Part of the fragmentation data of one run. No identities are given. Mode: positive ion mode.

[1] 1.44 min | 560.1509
	[105.032] 7
	[118.063] 16
	[120.081] 11
	[166.086] 10
	[202.047] 6
	[287.099] 10
	[293.112] 21
	[294.112] 6
	[295.103] 46
	[296.101] 5
	[297.139] 8
	[311.125] 33
	[312.127] 12
	[329.134] 70
	[330.135] 23
	[331.135] 6
	[332.135] 3
	[337.106] 4
	[339.091] 56
	[340.095] 6
	[342.078] 4
	[355.111] 6
	[381.093] 12
	[382.096] 6
	[383.082] 100
	[384.088] 12
	[385.093] 3
	[399.102] 7
	[401.105] 5

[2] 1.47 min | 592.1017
	[118.064] 10
	[208.004] 5
	[226.014] 4
	[232.985] 46
	[233.987] 4
	[268.042] 7
	[286.052] 7
	[287.101] 5
	[310.039] 5
	[323.065] 10
	[324.063] 5
	[325.063] 100
	[326.066] 19
	[327.065] 5
	[328.053] 9
	[340.052] 5
	[343.072] 17
	[344.077] 4
	[413.044] 5

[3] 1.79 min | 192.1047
	[69.044] 4
	[77.040] 3
	[83.060] 7
	[91.052] 15
	[95.051] 4
	[97.067] 4
	[109.039] 4
	[110.070] 29
	[123.042] 10
	[124.006] 10
	[138.065] 100
	[142.018] 4
	[160.026] 4

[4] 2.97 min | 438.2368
	[91.052] 5
	[110.072] 9
	[113.024] 6
	[122.027] 11
	[133.102] 4
	[137.059] 100
	[138.061] 4
	[141.017] 4
	[147.077] 6
	[151.075] 5
	[177.056] 6
	[189.088] 5
	[191.071] 5
	[199.149] 5
	[203.104] 4
	[220.105] 7
	[225.111] 5
	[228.101] 5
	[237.164] 6
	[239.085] 9
	[244.099] 5
	[245.103] 5
	[255.174] 18
	[260.095] 5
	[260.128] 12
	[261.082] 4
	[261.125] 20
	[262.106] 9
	[262.136] 6
	[263.093] 15
	[264.121] 6
	[265.067] 5
	[283.171] 6
	[351.160] 8
	[438.237] 40

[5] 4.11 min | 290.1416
	[85.028] 4
	[115.053] 31
	[116.057] 4
	[143.048] 30
	[144.052] 4
	[159.043] 8
	[171.043] 28
	[172.047] 3
	[173.058] 9
	[201.054] 100
	[202.058] 12

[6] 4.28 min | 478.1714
	[86.096] 22
	[109.101] 4
	[112.074] 10
	[123.041] 7
	[147.115] 5
	[149.131] 4
	[151.071] 3
	[173.093] 4
	[175.038] 58
	[175.075] 7
	[176.039] 8
	[182.153] 7
	[183.080] 3
	[184.090] 3
	[185.129] 4
	[194.153] 7
	[201.089] 10
	[217.046] 8
	[219.105] 3
	[243.144] 4
	[251.183] 4
	[281.226] 13
	[282.228] 4
	[285.186] 7
	[301.145] 3
	[302.138] 9
	[302.174] 26
	[303.167] 11
	[304.190] 100
	[305.191] 15

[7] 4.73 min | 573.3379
	[135.115] 3
	[141.018] 8
	[159.032] 4
	[161.133] 5
	[175.149] 3
	[257.226] 100
	[258.229] 21
	[283.242] 24
	[284.246] 7
	[301.252] 11
	[302.259] 4

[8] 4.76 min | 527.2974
	[135.115] 6
	[141.017] 13
	[145.102] 6
	[147.116] 6
	[149.134] 4
	[159.118] 3
	[161.130] 5
	[173.131] 4
	[199.148] 11
	[201.162] 4
	[215.178] 16
	[255.210] 100
	[256.214] 19
	[257.225] 4
	[273.221] 38
	[274.222] 13
	[291.231] 6
	[431.243] 4

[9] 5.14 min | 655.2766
	[596.261] 4
	[655.276] 100

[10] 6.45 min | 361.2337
	[226.216] 13
	[227.220] 5
	[361.234] 100

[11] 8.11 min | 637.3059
	[147.116] 5
	[239.046] 5
	[337.023] 28
	[393.086] 32
	[394.092] 5
	[469.116] 5
	[525.180] 38
	[526.182] 9
	[581.243] 100
	[582.247] 34
	[583.249] 6
	[637.306] 39

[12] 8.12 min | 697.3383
	[337.023] 8
	[393.086] 14
	[525.181] 21
	[526.184] 6
	[581.243] 100
	[582.246] 30
	[583.248] 6
	[637.306] 86
	[638.309] 33
	[639.310] 6
	[659.289] 48
	[660.291] 12

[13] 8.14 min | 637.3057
	[147.116] 8
	[239.044] 6
	[295.108] 3
	[337.023] 36
	[338.027] 3
	[393.085] 38
	[394.091] 5
	[469.116] 7
	[525.180] 36
	[526.183] 10
	[581.243] 100
	[582.247] 31
	[583.249] 5
	[637.305] 31

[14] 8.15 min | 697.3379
	[337.024] 9
	[393.086] 19
	[469.116] 4
	[525.179] 27
	[526.180] 6
	[581.243] 100
	[582.247] 29
	[583.247] 5
	[637.306] 83
	[638.310] 29
	[639.316] 7
	[659.287] 39
	[660.291] 11

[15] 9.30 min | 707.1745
	[123.041] 2
	[132.989] 2
	[197.079] 2
	[223.064] 2
	[224.065] 1
	[225.063] 2
	[283.052] 1
	[285.011] 2
	[286.012] 2
	[299.063] 3
	[300.063] 3
	[301.056] 2
	[341.027] 2
	[343.015] 2
	[355.069] 4
	[356.070] 6
	[357.068] 10
	[358.075] 3
	[359.027] 2
	[360.039] 1
	[361.033] 3
	[362.027] 2
	[371.096] 2
	[372.104] 2
	[373.096] 2
	[430.092] 1
	[707.171] 100

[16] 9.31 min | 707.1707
	[114.065] 2
	[123.042] 3
	[137.057] 2
	[167.055] 2
	[223.063] 4
	[224.063] 5
	[253.142] 2
	[267.114] 2
	[281.056] 2
	[283.050] 3
	[285.010] 4
	[286.007] 1
	[299.059] 3
	[300.064] 4
	[301.064] 3
	[302.056] 2
	[355.070] 3
	[356.070] 6
	[357.066] 9
	[358.070] 2
	[359.027] 4
	[360.030] 3
	[361.026] 3
	[371.101] 2
	[373.100] 2
	[430.088] 3
	[705.356] 3
	[707.169] 100

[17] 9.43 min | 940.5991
	[415.177] 3
	[473.245] 4
	[528.313] 3
	[529.308] 5
	[584.251] 2
	[585.378] 4
	[937.576] 11
	[938.584] 12
	[940.602] 100

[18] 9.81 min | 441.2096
	[89.058] 82
	[114.072] 44
	[121.062] 100
	[123.039] 52
	[133.083] 56
	[137.058] 54
	[165.091] 53
	[179.066] 80
	[181.082] 76
	[193.081] 51
	[195.065] 49
	[195.096] 67
	[209.075] 44
	[209.113] 49
	[223.091] 43
	[233.189] 45
	[237.110] 43
	[239.146] 60
	[251.125] 71
	[255.122] 47
	[267.121] 62
	[439.230] 67

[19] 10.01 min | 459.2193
	[114.065] 6
	[121.063] 12
	[123.040] 12
	[123.083] 7
	[137.055] 6
	[137.096] 7
	[155.068] 8
	[181.083] 9
	[193.081] 6
	[197.080] 11
	[255.125] 7
	[295.146] 6
	[457.273] 7
	[457.347] 100

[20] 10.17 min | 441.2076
	[89.061] 50
	[121.062] 100
	[123.038] 49
	[133.083] 73
	[137.055] 43
	[147.081] 40
	[179.070] 40
	[181.081] 47
	[183.059] 36
	[209.076] 81
	[209.117] 44
	[211.091] 46
	[233.185] 49
	[235.124] 57
	[237.108] 80
	[239.150] 38
	[251.124] 51
	[253.101] 64
	[255.121] 37
	[439.226] 73
	[441.212] 40

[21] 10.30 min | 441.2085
	[89.058] 35
	[114.065] 38
	[121.062] 84
	[123.042] 95
	[133.084] 100
	[165.087] 42
	[181.082] 44
	[237.112] 50
	[239.093] 27
	[251.130] 48
	[255.121] 35
	[277.220] 37
	[311.145] 28
	[315.183] 34
	[439.224] 49

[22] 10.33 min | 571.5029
	[123.039] 16
	[133.083] 9
	[164.083] 3
	[177.110] 4
	[179.066] 6
	[181.083] 7
	[195.099] 4
	[197.077] 5
	[219.136] 4
	[223.095] 5
	[235.127] 6
	[251.120] 3
	[253.099] 3
	[295.153] 4
	[323.142] 4
	[325.160] 4
	[569.297] 4
	[569.483] 6
	[571.504] 100

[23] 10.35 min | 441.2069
	[89.059] 36
	[121.063] 45
	[123.040] 59
	[133.084] 68
	[137.056] 29
	[137.093] 27
	[165.091] 49
	[179.067] 48
	[181.083] 46
	[195.095] 30
	[209.079] 41
	[225.065] 29
	[237.108] 100
	[253.112] 31
	[267.121] 27
	[269.133] 28
	[311.153] 28
	[381.186] 29
	[439.224] 29

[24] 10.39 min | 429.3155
	[86.096] 5
	[89.061] 5
	[101.057] 6
	[123.042] 5
	[133.084] 5
	[209.078] 9
	[223.091] 8
	[427.303] 9
	[429.319] 100

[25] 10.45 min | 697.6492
	[73.047] 5
	[83.085] 5
	[123.040] 6
	[137.056] 4
	[195.098] 6
	[207.102] 4
	[209.077] 5
	[223.060] 5
	[225.042] 5
	[239.090] 5
	[277.132] 5
	[285.008] 9
	[299.062] 13
	[300.065] 5
	[325.159] 8
	[355.073] 18
	[359.033] 11
	[371.101] 8
	[429.090] 8
	[623.390] 5
	[645.371] 8
	[695.359] 4
	[697.650] 100

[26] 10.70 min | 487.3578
	[111.078] 5
	[114.063] 6
	[123.045] 5
	[197.077] 6
	[209.082] 5
	[233.183] 7
	[255.118] 7
	[471.325] 5
	[485.344] 5
	[485.391] 5
	[487.360] 100

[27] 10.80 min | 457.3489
	[123.041] 12
	[137.055] 12
	[183.061] 6
	[195.096] 6
	[197.077] 12
	[209.079] 8
	[223.094] 8
	[267.120] 7
	[281.137] 5
	[455.267] 5
	[457.350] 100

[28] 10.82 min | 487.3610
	[114.066] 10
	[123.040] 6
	[165.089] 8
	[181.081] 5
	[209.076] 6
	[277.217] 11
	[283.113] 5
	[485.382] 5
	[487.361] 100

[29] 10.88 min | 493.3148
	[89.059] 7
	[121.059] 6
	[133.086] 7
	[137.056] 10
	[193.083] 5
	[223.093] 6
	[251.092] 14
	[263.125] 9
	[336.804] 6
	[381.797] 6
	[491.231] 6
	[491.318] 12
	[493.316] 100

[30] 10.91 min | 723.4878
	[439.203] 6
	[495.267] 34
	[496.270] 12
	[551.330] 44
	[552.334] 16
	[553.336] 3
	[607.393] 39
	[608.397] 16
	[609.398] 3
	[663.456] 30
	[664.459] 15
	[665.462] 4
	[685.438] 100
	[686.441] 33
	[687.445] 3

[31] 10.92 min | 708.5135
	[439.204] 21
	[440.208] 5
	[495.267] 98
	[496.271] 32
	[497.274] 8
	[551.330] 99
	[552.332] 37
	[553.336] 7
	[607.393] 100
	[608.396] 37
	[609.399] 9
	[663.456] 74
	[664.460] 40
	[665.465] 12
	[708.514] 24

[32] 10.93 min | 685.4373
	[496.269] 1
	[497.271] 1
	[552.334] 1
	[553.335] 1
	[609.399] 1
	[665.458] 1
	[685.438] 100

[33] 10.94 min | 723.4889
	[439.202] 6
	[495.267] 32
	[496.270] 11
	[551.331] 37
	[552.336] 15
	[607.392] 31
	[608.398] 15
	[609.400] 3
	[663.456] 20
	[664.460] 9
	[685.437] 100
	[686.441] 34
	[687.443] 3

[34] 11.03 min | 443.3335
	[89.061] 4
	[109.064] 4
	[121.063] 13
	[123.040] 6
	[181.079] 3
	[183.063] 3
	[197.074] 3
	[233.187] 4
	[235.089] 5
	[277.216] 4
	[315.179] 5
	[443.333] 100

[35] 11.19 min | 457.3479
	[123.040] 19
	[137.054] 9
	[197.075] 5
	[209.077] 7
	[255.123] 7
	[267.120] 7
	[457.349] 100

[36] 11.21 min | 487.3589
	[89.063] 5
	[123.040] 8
	[209.078] 5
	[237.106] 5
	[487.360] 100

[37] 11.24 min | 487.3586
	[121.063] 6
	[124.048] 4
	[181.083] 7
	[297.119] 5
	[487.358] 100

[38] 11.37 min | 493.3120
	[123.040] 8
	[223.093] 5
	[490.381] 5
	[491.294] 7
	[493.314] 100

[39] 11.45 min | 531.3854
	[123.040] 11
	[181.082] 8
	[197.080] 7
	[211.094] 5
	[255.118] 7
	[267.116] 5
	[277.209] 5
	[279.114] 4
	[341.151] 5
	[529.389] 6
	[531.386] 100

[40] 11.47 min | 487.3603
	[123.038] 5
	[181.082] 4
	[193.083] 5
	[197.076] 4
	[253.103] 4
	[255.118] 5
	[369.179] 4
	[487.360] 100

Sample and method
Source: Homo sapiens
Acquired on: maXis
Study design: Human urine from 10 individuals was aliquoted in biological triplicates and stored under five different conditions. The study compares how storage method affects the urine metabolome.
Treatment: flash freeze
Material: urine
Study: Urine Storage Study 5.16.22
